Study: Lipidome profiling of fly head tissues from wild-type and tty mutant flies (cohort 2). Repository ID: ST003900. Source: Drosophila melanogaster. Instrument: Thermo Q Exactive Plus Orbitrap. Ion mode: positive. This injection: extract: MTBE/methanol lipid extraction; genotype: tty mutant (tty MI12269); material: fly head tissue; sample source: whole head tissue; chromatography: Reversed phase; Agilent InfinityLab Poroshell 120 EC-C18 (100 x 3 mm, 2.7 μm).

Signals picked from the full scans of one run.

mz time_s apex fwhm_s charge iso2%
792.706 948 3.3e8 13 1 -
862.784 948 3.1e7 13 1 -
830.721 948 6.8e6 14 - -
795.715 950 9.5e6 11 - -
879.810 950 1.5e6 10 - -
818.722 952 2.0e8 11 1 -
876.800 952 2.7e7 13 1 -
797.661 952 7.6e6 13 1 -
754.691 952 7.2e6 12 1 15
831.725 952 3.6e6 14 - -
888.800 953 1.5e7 11 - -
903.819 953 8.3e6 10 - -
780.707 955 4.6e7 10 1 15
902.815 955 1.4e7 10 - -
889.803 955 9.3e6 11 - -
844.737 955 8.2e7 8 1 -
823.677 955 5.1e6 9 1 -
914.815 955 4.6e6 8 1 -
928.831 955 3.8e6 7 1 -
849.692 955 2.5e6 7 1 -
856.737 955 1.5e6 9 1 -
806.722 956 6.3e7 8 1 16
871.756 956 6.6e6 9 - -
839.787 956 2.7e6 9 1 -
811.678 956 1.7e6 7 1 17
769.710 958 1.4e7 9 1 6
832.737 959 2.0e7 10 1 17
870.753 959 1.1e7 9 - -
852.801 959 3.3e6 10 1 -
794.722 959 3.5e8 11 1 15
864.800 959 4.5e7 11 - -
880.822 959 7.7e6 13 - -
799.677 959 7.2e6 9 1 17
867.809 960 1.9e6 10 1 -
865.803 961 2.8e7 11 - -
878.815 963 4.0e7 15 1 -
866.806 963 8.5e6 11 - -
549.487 963 2.2e6 14 1 -
881.824 963 1.7e6 13 - -
820.737 966 3.5e8 14 1 -
890.815 966 3.5e7 13 1 -
904.831 966 3.0e7 15 1 -
825.692 966 6.8e6 16 1 -
858.752 966 3.2e6 17 - -
824.748 966 1.8e6 11 - -
859.756 967 2.1e6 17 - -
783.726 969 1.4e6 14 - -
782.723 971 2.3e6 13 - -
846.753 972 1.8e8 11 1 -
808.738 972 4.0e7 11 1 16
916.831 972 1.3e7 11 1 -
930.847 972 1.1e7 10 1 -
872.768 973 5.0e7 8 1 -
851.707 973 4.2e6 10 1 -
956.862 973 2.3e6 8 1 26
834.753 973 4.4e7 9 1 -
942.847 973 3.1e6 8 1 -
898.784 974 4.1e6 8 1 23
860.768 975 1.2e7 8 1 -
797.742 976 4.8e6 9 1 6
829.796 976 4.7e6 10 - -
830.800 977 2.8e6 10 1 -
822.753 978 3.1e8 12 1 17
892.831 978 4.2e7 12 1 21
906.846 978 3.6e7 13 1 22
827.708 978 6.8e6 14 1 20
848.769 983 2.9e8 15 1 -
918.847 983 2.8e7 15 1 -
932.862 983 2.6e7 13 1 -
851.777 983 1.1e7 14 - -
853.723 983 6.0e6 17 - -
958.878 988 6.2e6 12 1 -
854.727 988 3.8e6 17 - -
874.784 990 1.0e8 12 1 -
944.862 990 8.0e6 12 1 -
836.769 991 3.4e7 12 1 17
862.784 991 2.6e7 10 1 -
900.800 991 1.2e7 9 1 -
879.739 991 3.5e6 10 1 -
888.800 994 3.8e6 11 1 -
367.335 994 1.4e6 9 1 5
853.794 996 8.0e6 12 1 -
856.743 996 4.2e6 14 1 -
850.785 997 2.0e8 12 1 18
920.862 997 2.4e7 12 1 22
934.878 997 2.1e7 11 1 -
855.740 997 6.5e6 16 - -
936.885 999 4.9e6 11 - -
876.800 1001 1.8e8 13 1 -
946.878 1001 1.7e7 12 1 24
960.894 1001 1.4e7 12 - -
962.900 1001 3.4e6 12 1 4
577.518 1001 1.9e6 14 - -
878.806 1002 3.9e7 13 - -
961.897 1002 9.9e6 12 - -
879.809 1004 8.2e6 12 - -
881.755 1005 6.3e6 17 1 -
676.602 1005 1.5e6 12 - -
902.815 1005 9.9e6 12 - -
903.819 1007 6.3e6 12 - -
